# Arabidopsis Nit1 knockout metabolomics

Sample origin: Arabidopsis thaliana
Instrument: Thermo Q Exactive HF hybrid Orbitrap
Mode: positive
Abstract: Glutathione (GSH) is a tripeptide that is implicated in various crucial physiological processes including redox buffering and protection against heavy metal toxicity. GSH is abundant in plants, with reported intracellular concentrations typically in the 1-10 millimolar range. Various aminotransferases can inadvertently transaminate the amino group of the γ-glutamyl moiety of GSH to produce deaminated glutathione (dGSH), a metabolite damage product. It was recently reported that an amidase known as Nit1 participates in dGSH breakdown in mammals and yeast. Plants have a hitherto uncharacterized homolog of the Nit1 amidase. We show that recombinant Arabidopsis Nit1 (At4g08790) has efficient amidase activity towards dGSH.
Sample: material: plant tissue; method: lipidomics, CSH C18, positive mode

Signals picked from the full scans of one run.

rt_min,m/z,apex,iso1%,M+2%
7.86,397.383,5.5e6,31,4
7.86,690.639,3.0e6,52,-
7.86,782.646,3.0e6,57,-
7.86,632.599,1.2e6,44,-
7.86,575.505,9.4e5,35,-
7.86,425.290,6.3e5,-,-
7.86,787.601,6.3e5,48,-
7.87,141.001,4.3e6,-,-
7.88,710.667,4.5e6,54,13
7.88,680.657,3.1e6,50,9
7.88,813.623,2.5e6,52,-
7.88,595.473,2.3e6,40,-
7.88,854.666,2.2e6,44,-
7.88,597.489,2.1e6,39,-
7.88,1002.775,1.7e6,52,18
7.88,747.608,1.6e6,47,-
7.88,586.593,1.5e6,46,-
7.88,209.081,1.5e6,-,-
7.88,409.384,1.4e6,34,-
7.88,212.238,1.2e6,16,-
7.88,551.556,1.1e6,38,-
7.88,896.674,1.1e6,70,-
7.88,191.071,1.1e6,-,-
7.88,715.640,8.8e5,59,-
7.88,1032.841,8.2e5,80,-
7.88,702.638,7.9e5,34,-
7.88,765.618,7.4e5,46,-
7.88,685.666,6.7e5,55,-
7.88,167.034,6.1e5,-,-
7.88,808.550,6.0e5,73,-
7.88,551.505,5.5e5,-,-
7.90,423.290,1.8e6,37,-
7.90,670.614,6.6e5,-,-
7.91,281.165,1.0e6,-,-
7.92,784.662,2.5e6,57,20
7.92,225.043,6.5e5,-,-
7.93,226.811,5.7e6,-,-
7.93,227.061,5.1e6,27,-
7.93,958.271,4.9e6,74,70
7.93,933.273,4.7e6,66,77
7.93,957.273,4.7e6,-,-
7.93,226.568,3.9e6,-,-
7.93,907.345,3.6e6,82,47
7.93,226.818,3.4e6,-,-
7.93,227.068,3.1e6,21,-
7.93,227.310,2.9e6,16,-
7.93,891.239,2.1e6,83,69
7.93,976.337,1.8e6,89,68
7.93,732.648,1.8e6,38,-
7.93,227.318,1.7e6,-,-
7.93,790.621,1.3e6,-,-
7.93,789.618,1.3e6,-,-
7.93,749.624,1.1e6,-,-
7.93,962.324,8.2e5,-,-
7.93,285.010,7.6e5,-,-
7.93,941.598,5.9e5,-,-
7.93,949.283,5.8e5,-,-
7.96,650.624,6.5e5,32,-
7.96,479.393,5.5e5,-,-
7.98,413.267,1.9e6,30,-
7.98,1035.747,5.4e5,70,-
7.99,842.665,9.8e5,65,-
7.99,636.573,9.2e5,48,-
8.01,878.522,5.7e5,147,-
8.01,144.175,6.2e5,-,-
8.02,922.733,2.5e6,62,22
8.03,900.751,2.9e6,54,21
8.03,623.683,7.0e5,46,-
8.03,784.662,1.8e6,57,19
8.03,862.694,8.1e5,68,-
8.05,141.001,4.1e6,-,-
8.07,342.309,3.4e6,15,-
8.07,663.534,2.7e6,42,9
8.07,819.627,2.4e6,58,15
8.07,823.644,1.5e6,58,16
8.07,669.616,1.4e6,-,-
8.07,1022.789,1.1e6,75,20
8.07,884.039,1.1e6,22,-
8.07,160.652,1.1e6,-,-
8.07,715.547,9.2e5,-,-
8.07,1048.804,8.0e5,60,-
8.07,627.585,7.8e5,-,-
8.07,160.899,7.5e5,-,-
8.07,702.641,7.3e5,48,-
8.07,151.893,6.3e5,-,-
8.07,129.102,6.2e5,-,-
8.07,423.290,5.6e5,35,-
8.08,131.163,1.8e6,-,-
8.08,884.541,5.3e5,-,-
8.08,383.368,4.1e6,32,-
8.08,141.001,3.9e6,-,-
8.08,670.637,3.3e6,48,12
8.08,626.581,3.1e6,-,-
8.08,160.648,1.6e6,-,-
8.08,151.889,1.1e6,-,-
8.08,883.038,1.1e6,124,-
8.08,197.081,7.1e5,-,-
8.08,401.290,6.1e5,-,-
8.09,844.704,1.3e6,62,25
8.09,423.399,8.2e5,32,-
8.10,830.689,3.4e6,58,17
8.10,395.368,8.2e5,38,-
8.11,760.661,8.8e5,49,-
8.13,749.625,1.1e6,55,24
8.13,730.650,6.0e5,-,-
8.13,835.644,1.2e6,59,-
8.13,765.618,6.2e5,47,-
8.13,849.659,5.8e5,50,-
8.14,214.074,6.7e5,-,-
8.15,708.630,8.7e5,51,-
8.16,214.100,1.4e6,-,-
8.16,236.074,1.1e6,-,-
8.16,217.089,1.0e6,-,-
8.16,233.113,6.6e5,-,-
8.16,141.001,4.6e6,-,-
8.16,214.102,1.4e6,-,-
8.17,413.267,1.3e6,30,-
8.19,214.080,1.5e6,-,-
8.19,279.153,6.0e5,-,-
8.21,710.646,5.6e5,48,-
8.21,966.265,2.0e6,88,76
8.23,163.133,1.8e6,-,-
8.23,216.095,9.7e5,-,-
8.23,784.550,5.7e5,62,-
8.24,688.641,3.6e6,54,16
8.24,846.294,1.6e6,86,81
8.24,232.120,1.4e6,-,-
8.24,214.106,5.3e5,-,-
8.24,597.489,2.6e6,44,22
8.26,160.023,6.4e5,-,-
8.26,646.614,1.4e6,58,-
8.29,144.175,6.1e5,-,-
8.29,208.172,5.5e5,-,-
8.30,858.722,5.3e6,68,22
8.30,695.614,3.9e6,65,21
8.30,425.378,3.4e6,34,-
8.30,401.290,3.1e6,24,-
8.30,663.609,1.7e6,62,15
8.30,768.724,1.4e6,57,-
8.30,812.582,1.3e6,52,-
8.30,673.593,1.2e6,-,-
8.30,134.359,8.1e5,-,-
8.30,878.662,6.6e5,48,-
8.30,492.406,5.6e5,-,-
8.31,268.219,1.5e6,36,-
8.31,882.734,1.4e6,65,-
8.31,408.371,1.3e6,-,-
8.31,744.703,1.1e6,54,-
8.31,200.074,9.7e5,-,-
8.31,287.274,7.6e5,-,-
8.31,295.227,6.0e5,-,-
8.31,479.393,5.9e5,-,-
8.31,134.362,5.4e5,-,-
8.31,407.368,2.9e6,-,-
8.31,553.441,2.8e6,54,15
8.31,393.352,1.3e6,-,-
8.31,229.196,9.2e5,-,-
8.31,413.321,8.0e5,33,-
8.31,246.230,5.6e5,-,-
8.32,179.415,5.6e6,-,-
8.32,477.446,4.8e6,47,5
8.32,409.384,4.6e6,36,-
8.32,149.133,4.3e6,-,-
8.32,327.305,4.0e6,24,-
8.32,189.164,4.0e6,9,-
8.32,179.420,3.6e6,-,-
8.32,177.164,3.3e6,14,-
8.32,203.180,3.2e6,23,-
8.32,191.180,3.1e6,14,-
8.32,205.195,3.1e6,12,-
8.32,599.556,2.9e6,44,-
8.32,273.258,2.8e6,11,-
8.32,531.493,2.8e6,-,-
8.32,259.242,2.7e6,-,-
8.32,395.368,2.6e6,35,-
8.32,231.211,2.6e6,20,-
8.32,285.258,2.3e6,-,-
8.32,749.623,2.1e6,47,-
8.32,545.509,2.1e6,-,-
8.32,135.117,1.9e6,-,-
8.32,391.336,1.9e6,41,-
8.32,421.384,1.7e6,24,-
8.32,325.289,1.7e6,21,-
8.32,382.356,1.6e6,-,-
8.32,712.642,1.5e6,-,-
8.32,137.133,1.4e6,-,-
8.32,339.305,1.3e6,-,-
8.32,491.462,1.2e6,-,-
8.32,461.415,1.2e6,44,-
8.32,355.337,1.2e6,-,-
8.32,693.802,1.2e6,-,-
8.32,219.211,1.1e6,-,-
8.32,161.133,1.1e6,-,-
8.32,475.431,1.1e6,-,-
8.32,133.101,1.1e6,-,-
8.32,423.399,1.0e6,-,-
8.32,367.337,8.6e5,-,-
8.32,261.258,8.1e5,-,-
8.32,159.117,8.1e5,-,-
8.32,435.399,7.8e5,-,-
8.32,170.405,7.8e5,-,-
8.32,243.211,7.2e5,-,-
8.32,716.335,7.0e5,-,-
8.32,233.227,6.9e5,-,-
8.32,315.305,6.7e5,-,-
8.32,170.410,6.7e5,-,-
8.32,354.324,6.6e5,-,-
8.32,517.477,6.6e5,-,-
8.32,247.242,6.3e5,-,-
8.33,217.195,4.0e6,19,-
8.33,381.352,3.5e6,-,-
8.33,863.675,2.9e6,51,-
8.33,463.431,2.4e6,44,-
8.33,743.682,2.3e6,32,-
8.33,245.227,1.8e6,-,-
8.33,257.227,1.6e6,20,-
8.33,271.242,1.4e6,-,-
8.33,353.321,1.4e6,-,-
8.33,457.384,1.4e6,-,-
8.33,717.023,1.1e6,23,-
8.33,595.489,9.6e5,-,-
8.33,128.062,8.7e5,-,-
8.33,147.117,8.2e5,-,-
8.33,383.368,7.7e5,-,-
8.33,490.450,7.7e5,-,-
8.33,573.541,7.2e5,-,-
8.33,163.148,2.0e6,-,-
8.34,449.415,1.5e6,24,-
8.34,299.274,9.8e5,-,-
8.34,286.261,6.2e5,-,-
8.34,587.556,5.9e5,-,-
8.35,489.446,1.3e6,-,-
8.35,546.513,1.0e6,-,-
8.35,543.493,8.8e5,-,-
8.35,260.246,7.3e5,-,-
8.35,737.601,4.6e6,53,12
8.35,532.497,1.6e6,-,-
8.35,180.403,9.4e5,-,-
8.35,175.148,8.3e5,-,-
8.35,713.645,7.8e5,-,-
8.35,557.509,6.8e5,-,-
8.35,180.654,6.1e5,-,-
8.35,492.465,6.1e5,-,-
8.35,314.293,5.9e5,-,-
8.35,551.425,5.8e5,-,-
8.35,424.403,5.6e5,-,-
8.35,150.136,5.5e5,-,-
8.35,301.289,5.4e5,-,-
8.35,180.408,5.3e5,-,-
8.36,676.604,4.2e6,47,15
8.36,313.289,1.2e6,-,-
8.36,779.585,1.0e6,53,-
8.36,652.567,7.9e5,-,-
8.36,304.210,7.5e5,-,-
8.37,784.550,6.1e5,-,-
8.38,803.711,9.7e5,60,-
8.39,812.656,1.8e6,58,-
8.39,698.589,1.7e6,63,-
8.39,817.611,7.6e5,66,-
8.40,967.254,1.8e6,-,-
8.40,981.325,5.4e6,-,-
8.40,1050.358,1.8e6,93,85
8.40,1036.288,5.8e5,-,-
8.42,981.400,3.3e6,86,45
8.42,981.373,2.0e6,-,-
8.42,245.316,5.5e6,-,-
8.42,245.565,5.3e6,31,-
8.42,1033.290,4.4e6,56,27
8.42,1008.292,4.1e6,90,55
8.42,1032.291,4.0e6,-,-
8.42,1007.290,3.9e6,-,-
8.42,1031.291,3.8e6,-,-
8.42,245.324,3.3e6,-,-
8.42,245.074,3.3e6,-,-
8.42,981.161,3.3e6,-,-
8.42,245.815,3.2e6,19,-
8.42,245.573,3.0e6,27,-
8.42,245.823,1.8e6,-,-
8.42,966.256,1.6e6,-,-
8.42,965.255,1.5e6,-,-
8.42,719.611,1.4e6,-,-
8.42,968.255,9.9e5,61,-
8.42,1053.356,9.5e5,69,-
8.42,679.618,8.6e5,-,-
8.42,1038.342,7.6e5,-,-
8.42,285.010,7.1e5,-,-
8.42,741.617,6.5e5,-,-
8.42,1036.343,6.2e5,-,-
8.42,299.062,6.0e5,-,-
8.42,225.043,5.9e5,-,-
8.43,302.145,1.2e6,-,-
8.43,304.209,1.1e6,-,-
8.43,1024.803,9.3e5,-,-
8.45,941.653,4.6e6,67,-
8.45,697.630,1.4e6,-,-
8.45,214.100,1.3e6,-,-
8.45,159.031,1.1e6,-,-
8.46,141.001,3.8e6,-,-
8.46,217.089,1.1e6,-,-
8.47,943.659,1.2e6,19,-
8.47,658.614,8.6e5,49,-
8.47,851.675,5.4e5,-,-
8.47,696.688,1.8e6,-,-
8.47,216.154,8.0e5,14,-
8.47,951.739,7.0e5,-,-
8.47,638.588,6.4e5,46,-
8.49,367.227,5.6e5,-,-
8.50,697.691,9.8e5,-,-
8.50,708.688,8.2e5,48,-
8.50,902.589,5.3e5,-,-
8.52,895.680,4.2e6,62,22
8.52,660.630,1.5e6,46,-
8.52,800.729,1.2e6,69,15
8.52,840.687,1.2e6,55,24
8.52,197.081,8.4e5,-,-
8.52,882.736,7.7e5,58,-
8.52,409.383,7.5e5,27,-
8.52,839.668,6.7e5,-,-
8.52,295.227,5.8e5,11,-
8.55,240.269,4.0e6,20,-
8.56,666.583,3.4e6,40,11
8.57,718.688,3.0e6,49,16
8.57,599.505,1.5e6,40,10
8.57,597.489,1.5e6,59,-
8.57,836.730,9.8e5,60,22
8.57,522.562,7.9e5,38,-
8.58,141.001,3.8e6,-,-
8.61,766.651,2.9e6,67,-
8.61,710.646,1.4e6,57,-
8.61,247.167,5.8e5,-,-
8.63,395.368,1.2e6,31,-
8.63,626.588,6.0e5,55,8
8.64,397.384,2.0e6,31,-
8.64,324.217,1.8e6,-,-
8.64,413.267,1.8e6,28,-
8.64,715.602,1.1e6,61,22
8.64,209.081,1.1e6,-,-
8.64,851.675,8.8e5,64,-
8.64,941.654,8.6e5,79,30
8.64,712.662,8.2e5,42,-
8.64,747.609,5.9e5,-,-
8.65,846.720,7.5e5,-,-
8.67,1040.284,1.9e6,104,106
8.67,675.590,1.6e6,50,15
8.67,670.636,1.6e6,43,14
8.67,792.613,1.1e6,65,24
8.67,635.598,8.2e5,49,-
8.67,847.723,5.3e5,-,-
8.68,383.368,6.5e5,26,-
8.69,1016.847,1.8e6,82,35
8.69,421.384,1.4e6,31,-
8.69,439.394,1.4e6,33,-
8.69,739.602,1.2e6,74,18
8.69,734.646,8.8e5,65,-
8.69,423.290,6.0e5,27,-
8.70,750.632,2.1e6,-,-
8.70,772.614,1.5e6,-,-
8.70,789.595,1.5e6,48,24
8.70,191.107,1.3e6,-,-
8.70,191.071,1.1e6,-,-
8.70,205.123,6.2e5,-,-
8.70,192.163,5.8e5,13,-
8.70,397.311,5.4e5,-,-
8.71,131.163,1.7e6,-,-
8.71,160.076,1.2e6,-,-
8.71,718.683,1.1e6,61,-
8.71,151.076,1.0e6,7,-
8.71,533.437,5.4e5,47,-
8.71,214.102,1.3e6,-,-
8.72,749.624,6.8e5,-,-
8.73,920.313,3.4e6,-,-
8.73,921.314,3.2e6,86,51
8.73,295.227,1.0e6,23,-
8.73,277.217,5.5e5,-,-
8.74,219.048,8.3e5,-,-
8.76,636.646,2.4e6,52,9
8.76,367.336,1.2e6,31,-
8.76,409.384,9.8e5,39,-
8.76,704.635,9.7e5,49,10
8.76,862.619,8.8e5,59,26
8.76,675.586,7.9e5,54,-
8.76,639.512,6.7e5,52,-
8.76,415.431,6.5e5,35,-
8.76,634.557,5.8e5,44,-
8.78,680.599,1.1e6,48,13
8.78,722.704,7.4e5,59,-
8.78,637.557,5.3e5,43,-
8.79,1017.850,7.5e5,-,-
8.79,1021.801,6.2e5,79,27
8.79,543.493,5.4e5,-,-
8.84,828.701,8.8e5,43,-
8.84,783.647,5.4e5,-,-
8.84,263.820,5.4e6,-,-
8.84,264.069,5.4e6,35,-
8.84,263.570,5.2e6,-,-
8.84,865.689,4.8e6,46,12
8.84,1082.313,4.3e6,88,58
8.84,1106.307,3.4e6,91,55
8.84,263.829,3.4e6,-,-
8.84,264.319,3.3e6,23,-
